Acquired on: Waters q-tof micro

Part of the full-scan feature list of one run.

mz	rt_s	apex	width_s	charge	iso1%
856.579	263	2.1e3	3	-	-
863.613	263	1.7e3	2	-	-
785.499	263	1.6e3	3	-	-
813.547	263	1.5e3	5	-	-
842.628	263	1.7e3	3	-	-
863.630	263	1.7e3	2	-	-
846.589	263	1.5e3	2	-	-
823.604	263	1.1e4	7	-	-
718.595	263	7.5e3	2	-	-
830.565	263	5.7e3	2	-	-
842.581	263	1.9e3	3	-	-
738.516	263	9.3e3	2	1	30
653.550	263	7.5e3	3	-	-
719.583	263	3.6e3	3	-	-
754.578	263	2.3e3	2	-	-
913.579	264	2.8e3	3	1	53
763.612	264	2.1e3	2	-	-
794.555	264	7.8e3	2	-	-
784.504	264	2.0e3	3	-	-
930.608	264	1.9e3	3	1	55
730.577	264	1.2e4	4	1	44
736.533	264	5.2e3	3	-	-
804.564	264	1.8e3	2	-	-
739.499	264	1.7e3	1	-	-
739.526	264	3.2e3	1	-	-
906.608	264	1.2e4	3	-	-
518.493	264	3.9e3	2	1	37
911.564	264	3.1e3	3	1	69
736.521	264	2.9e3	1	-	-
756.584	264	2.8e3	4	1	61
512.501	265	3.6e3	2	1	35
864.638	265	2.6e3	2	1	45
706.523	265	2.5e3	3	-	-
798.530	265	1.9e3	4	-	-
508.282	265	9.6e3	3	1	33
907.611	265	6.2e3	3	1	37
633.523	265	3.2e3	4	1	47
364.261	265	1.2e4	3	1	22
385.274	265	7.1e3	3	1	29
706.018	265	5.8e3	1	-	-
786.490	265	3.0e3	2	1	52
797.525	266	2.8e3	4	-	-
731.608	266	2.4e3	2	-	-
786.477	266	2.0e3	3	1	79
390.277	266	2.2e3	3	1	23
837.538	266	2.3e3	2	-	-
488.478	266	1.5e3	3	-	-
831.565	266	1.5e3	3	-	-
656.554	266	1.4e3	2	-	-
837.605	266	4.0e3	4	-	-
512.504	266	1.9e3	1	-	-
712.496	266	1.5e3	1	-	-
804.556	267	1.1e4	3	1	50
788.598	267	6.4e3	4	-	-
771.587	267	2.0e3	3	-	-
891.578	267	1.8e3	3	-	-
798.574	267	1.6e3	1	-	-
820.610	267	6.0e3	3	-	-
842.569	267	4.2e3	3	1	51
641.550	267	4.1e3	3	1	51
617.550	267	2.3e3	3	-	-
712.522	267	1.8e3	3	1	62
796.520	267	5.3e3	5	-	-
764.538	267	3.6e3	2	-	-
783.591	267	1.9e3	2	-	-
815.592	267	1.9e3	2	-	-
842.639	267	1.6e3	2	-	-
653.541	267	1.5e3	1	-	-
752.536	267	1.4e3	1	-	-
784.869	267	1.2e4	2	-	-
789.549	267	8.6e3	4	-	-
724.529	267	6.7e3	3	-	-
805.547	267	3.5e3	2	-	-
823.540	267	2.7e3	2	1	56
856.580	267	2.3e3	3	1	46
814.566	267	6.9e3	3	1	40
785.035	267	3.5e3	2	-	-
837.545	267	3.1e3	6	-	-
840.571	267	2.8e3	3	-	-
915.591	267	2.1e3	3	-	-
901.582	267	1.9e3	3	-	-
874.548	267	1.5e3	3	-	-
784.738	268	3.6e3	2	1	23
592.537	268	2.2e3	3	-	-
765.535	268	1.8e3	2	-	-
656.568	268	2.2e3	4	-	-
812.527	268	2.0e3	12	-	-
672.494	268	3.1e3	2	1	29
651.537	268	1.7e3	3	-	-
856.571	268	1.5e3	1	-	-
692.506	268	3.4e3	2	1	31
712.501	268	2.5e3	2	1	35
821.619	268	1.6e3	2	-	-
932.616	268	1.4e3	2	1	51
550.492	269	2.5e3	3	-	-
731.602	269	3.3e3	2	-	-
613.558	269	2.8e3	3	-	-
785.504	269	1.4e3	3	-	-
764.526	269	6.8e3	6	-	-
738.508	269	6.4e3	4	1	38
873.588	269	2.5e3	2	-	-
900.579	269	1.5e3	2	-	-
601.519	269	9.1e3	5	-	-
765.526	270	3.6e3	3	-	-
784.509	270	4.4e3	5	-	-
602.524	270	3.9e3	5	-	-
736.521	270	2.4e3	6	-	-
844.582	270	2.0e3	3	-	-
786.511	270	1.5e3	4	-	-
770.560	271	9.3e3	2	1	27
747.009	271	6.8e3	2	-	-
698.512	271	5.8e3	3	1	48
840.564	271	2.4e3	5	-	-
775.536	271	3.5e3	2	-	-
739.562	271	2.7e3	3	-	-
785.512	271	1.9e3	2	-	-
737.521	271	1.6e3	1	-	-
506.492	271	8.5e3	3	1	36
756.588	272	4.5e3	3	-	-
609.525	272	2.0e3	3	1	46
625.519	272	6.6e3	2	1	39
731.617	272	1.8e3	2	-	-
788.537	272	1.2e4	7	-	-
591.535	272	7.4e3	3	1	42
782.579	272	3.4e3	2	-	-
592.535	272	2.8e3	3	1	40
783.603	272	1.5e3	2	-	-
887.641	272	1.6e3	1	-	-
754.538	272	9.5e3	3	1	46
730.516	273	3.2e3	2	1	39
736.580	273	2.4e3	2	1	34
782.545	273	2.1e3	4	-	-
696.562	273	1.4e3	3	-	-
804.585	273	3.8e3	3	1	64
806.560	273	1.1e4	3	1	44
937.574	273	2.7e3	3	-	-
768.868	273	1.2e4	1	-	-
769.036	273	3.6e3	1	-	-
843.609	273	1.9e3	3	-	-
932.621	274	1.1e4	3	1	52
814.553	274	6.4e3	6	-	-
807.549	274	3.6e3	2	-	-
938.585	274	2.1e3	1	-	-
775.541	274	2.0e3	1	-	-
808.571	274	5.2e3	3	-	-
538.518	274	3.6e3	3	1	42
625.513	274	2.5e3	2	-	-
863.618	274	2.4e3	2	-	-
756.532	275	6.1e3	2	1	32
849.610	275	3.8e3	2	-	-
690.529	275	1.8e3	1	-	-
764.536	275	4.0e3	1	-	-
718.818	275	2.4e3	3	-	-
651.535	275	1.8e3	2	-	-
718.851	275	5.4e3	1	-	-
848.556	275	3.7e3	3	1	45
764.522	275	3.3e3	4	-	-
844.591	275	2.7e3	7	1	45
617.542	275	1.6e3	2	-	-
731.603	275	3.5e3	3	-	-
810.897	275	2.3e3	1	-	-
872.554	275	2.2e3	1	-	-
575.501	275	1.7e3	2	-	-
856.583	276	1.1e4	2	1	58
522.596	276	9.8e3	2	1	40
540.536	276	7.9e3	2	1	30
911.562	276	4.7e3	2	-	-
738.530	276	1.7e3	3	-	-
873.571	276	1.6e3	1	-	-
782.602	276	1.9e3	3	-	-
822.605	276	5.3e3	3	-	-
764.552	276	3.2e3	2	1	51
628.536	276	2.2e3	4	-	-
798.524	276	1.6e3	2	-	-
706.527	277	1.7e3	2	-	-
602.518	277	1.5e3	3	-	-
387.290	277	7.4e3	3	1	28
874.624	277	2.4e3	2	1	38
635.539	277	2.1e3	3	-	-
823.597	277	2.0e3	3	-	-
750.799	277	1.5e3	2	-	-
809.583	277	1.5e3	2	-	-
772.514	277	1.0e4	5	1	51
818.608	277	5.1e3	3	-	-
390.277	277	5.0e3	5	-	-
770.559	277	9.4e3	1	-	-
510.297	277	8.5e3	3	1	29
362.277	277	3.3e3	3	1	21
724.802	278	4.7e3	1	-	-
627.534	278	4.1e3	5	-	-
736.581	278	1.5e3	1	-	-
361.273	278	1.2e4	3	-	-
762.479	278	2.7e3	2	1	43
705.605	278	1.4e3	1	-	-
678.508	278	2.5e3	3	1	53
703.571	278	2.0e3	5	-	-
807.604	279	1.0e4	1	-	-
844.595	279	2.8e3	1	-	-
912.645	279	2.4e3	3	1	51
648.495	279	2.2e3	2	1	38
788.496	279	2.1e3	4	1	54
809.598	279	1.7e3	3	-	-
613.518	279	3.8e3	3	1	50
790.523	279	2.8e3	4	-	-
807.566	279	4.9e3	3	-	-
708.503	279	1.4e3	3	-	-
818.581	279	1.0e4	1	-	-
858.599	279	8.5e3	3	1	56
762.525	279	7.8e3	2	-	-
822.541	279	2.5e3	3	-	-
821.584	279	1.9e3	1	-	-
764.646	279	1.4e3	3	-	-
764.616	279	5.5e3	2	1	35
886.630	279	4.5e3	5	-	-
434.264	279	1.7e3	2	-	-
789.547	280	3.5e3	5	-	-
696.493	280	2.6e3	3	-	-
665.461	280	2.4e3	2	-	-
533.488	280	2.2e3	3	-	-
874.561	280	2.1e3	4	-	-
311.258	280	2.0e3	4	-	-
564.505	280	1.9e3	2	-	-
338.342	280	1.7e3	5	-	-
874.625	280	1.6e3	2	-	-
628.539	280	1.5e3	2	-	-
718.822	281	2.0e3	2	-	-
763.531	281	3.1e3	2	-	-
733.553	281	2.9e3	7	-	-
809.576	281	1.7e3	2	-	-
719.007	281	1.4e3	2	-	-
589.518	281	3.4e3	5	1	42
665.449	281	2.1e3	2	-	-
838.553	281	6.7e3	6	1	57
809.613	281	2.1e3	3	-	-
579.532	281	1.9e3	3	1	58
716.560	282	6.1e3	2	-	-
717.582	282	1.7e3	2	-	-
522.524	282	2.2e3	2	-	-
149.023	282	2.0e3	5	-	-
664.457	282	1.0e4	7	1	27
779.577	282	7.1e3	3	-	-
708.508	282	2.9e3	3	-	-
816.578	282	2.8e3	2	-	-
722.510	282	2.0e3	4	-	-
850.553	282	1.8e3	3	1	56
790.558	282	6.2e3	4	1	38
848.618	282	4.0e3	6	-	-
708.575	282	2.9e3	1	-	-
888.567	282	2.2e3	3	-	-
874.574	282	1.8e3	2	1	41
774.535	283	6.5e3	2	1	45
884.612	283	2.9e3	3	-	-
775.581	283	2.4e3	1	-	-
790.582	283	2.3e3	5	-	-
716.548	283	8.1e3	2	1	39
846.634	283	7.7e3	3	1	54
631.566	283	5.3e3	2	1	39
802.566	283	2.7e3	4	-	-
705.586	283	1.9e3	1	-	-
844.588	283	1.6e3	2	-	-
840.572	283	1.1e4	4	1	44
748.522	283	4.9e3	2	1	28
611.538	283	3.8e3	3	1	51
891.600	283	2.1e3	3	1	57
732.589	283	7.0e3	4	1	28
764.546	283	5.6e3	1	-	-
903.591	283	3.8e3	2	1	50
585.523	283	3.0e3	2	1	47
920.618	283	1.9e3	2	-	-
837.536	283	1.7e3	5	-	-
677.545	283	1.4e3	1	-	-
882.606	283	8.5e3	3	1	55
783.611	283	7.7e3	2	-	-
643.565	283	7.5e3	2	1	46
887.560	283	4.0e3	3	-	-
702.537	283	3.5e3	3	-	-
520.507	283	2.6e3	2	-	-
799.532	283	2.0e3	4	-	-
833.602	283	1.5e3	1	-	-
703.560	283	1.4e3	3	-	-
864.637	284	6.3e3	6	-	-
830.508	284	3.2e3	2	-	-
809.629	284	2.9e3	2	-	-
760.510	284	2.1e3	2	-	-
656.564	284	2.0e3	2	1	27
825.556	284	1.8e3	4	-	-
780.584	284	1.1e4	2	1	34
739.544	284	3.7e3	2	-	-
704.553	284	1.2e4	2	-	-
839.625	284	5.3e3	4	-	-
798.529	284	4.2e3	4	-	-
817.551	284	1.9e3	3	-	-
738.543	285	7.4e3	2	-	-
705.567	285	5.0e3	3	-	-
677.532	285	1.6e3	2	-	-
797.604	285	2.7e3	2	-	-
770.551	285	4.2e3	1	-	-
627.536	285	2.5e3	5	1	59
762.245	286	6.8e3	2	-	-
730.550	286	6.3e3	2	-	-
759.583	286	2.4e3	2	-	-
802.566	286	2.3e3	2	-	-
760.320	286	1.6e3	2	-	-
757.557	286	1.1e4	4	-	-
706.560	286	1.5e3	1	-	-
735.074	286	6.6e3	1	-	-
735.219	286	5.0e3	2	1	23
716.531	286	2.1e3	3	-	-
716.520	287	2.2e3	4	1	42
185.077	287	1.9e3	6	-	-
766.550	287	1.7e3	4	-	-
735.365	287	1.5e3	3	2	129
772.520	287	1.5e3	2	-	-
632.566	287	1.7e3	3	-	-
735.494	287	1.4e3	3	-	-
832.579	287	2.2e3	2	-	-
632.572	287	1.9e3	2	-	-
760.229	287	2.2e3	3	-	-
761.965	287	1.6e3	5	-	-
761.745	288	3.5e3	6	-	-
759.483	288	1.4e3	1	-	-
786.666	288	6.5e3	7	-	-
761.840	288	5.5e3	3	2	110
761.328	288	3.0e3	3	-	-
730.531	288	2.2e3	3	-	-
760.258	288	1.8e3	3	-	-
110.007	288	1.7e3	3	-	-
760.038	288	1.7e3	3	-	-
109.948	288	1.5e3	3	-	-
1162.354	288	1.7e3	3	-	-
762.750	288	3.3e3	4	-	-
779.562	288	2.2e3	9	2	97
762.851	288	1.8e3	2	-	-
746.283	288	1.7e3	2	-	-
826.617	289	1.7e3	3	-	-
720.574	289	1.5e3	2	-	-
738.546	289	1.0e4	3	1	46
742.539	289	9.2e3	4	1	53
760.356	289	2.1e3	2	-	-
798.605	289	7.7e3	2	-	-
787.665	289	4.9e3	1	-	-
798.536	289	4.1e3	3	-	-
785.587	289	2.4e3	2	-	-
746.586	289	1.4e3	1	-	-
680.481	289	4.9e3	3	1	49
760.288	289	1.7e3	2	-	-
502.497	290	2.2e3	1	-	-
1176.358	290	2.1e3	2	-	-
607.390	290	2.0e3	2	-	-
793.063	290	1.7e3	4	-	-
787.867	290	1.6e3	3	-	-
787.123	290	7.9e3	2	-	-
787.272	290	5.3e3	2	1	25
773.606	290	2.8e3	3	-	-
788.064	290	1.5e3	3	-	-
818.608	290	1.1e4	3	1	51
787.430	290	2.5e3	3	1	65
609.520	290	1.5e3	2	-	-
631.565	290	5.9e3	4	1	46
757.622	290	4.8e3	2	-	-
772.525	290	3.1e3	3	-	-
760.493	290	3.0e3	2	-	-
799.552	290	2.7e3	3	-	-
560.505	290	1.9e3	3	-	-
627.529	290	1.8e3	3	-	-
364.261	290	1.6e3	4	-	-
1175.868	291	2.8e3	5	2	88
891.596	291	2.4e3	3	1	49
1188.387	291	1.9e3	2	-	-
772.607	291	9.9e3	4	-	-
840.575	291	8.2e3	6	-	-
824.553	291	7.3e3	4	1	49
787.513	291	1.8e3	2	-	-
800.548	291	1.8e3	5	-	-
729.559	291	1.4e3	3	-	-
702.543	292	2.9e3	5	1	43
773.527	292	1.6e3	1	-	-
816.583	292	3.5e3	2	-	-
1175.369	292	1.9e3	4	-	-
805.570	292	1.5e3	5	-	-
841.583	292	4.3e3	6	-	-
546.525	292	2.9e3	2	-	-
1188.367	292	2.0e3	4	2	173
814.544	292	2.0e3	2	-	-
838.557	292	4.0e3	5	1	49
844.650	292	2.4e3	6	1	63
785.586	292	2.2e3	2	-	-
701.533	292	2.0e3	3	-	-
754.569	292	4.6e3	3	1	38
850.563	292	3.8e3	3	1	43
876.574	292	3.2e3	2	-	-
818.593	292	2.2e3	2	-	-
826.565	292	1.9e3	1	1	41
798.540	293	6.2e3	3	1	52
816.621	293	4.3e3	1	-	-
730.557	293	3.6e3	2	-	-
668.616	293	3.5e3	2	1	52
748.519	293	2.5e3	3	1	54
760.501	293	2.3e3	3	-	-
836.543	293	1.9e3	2	-	-
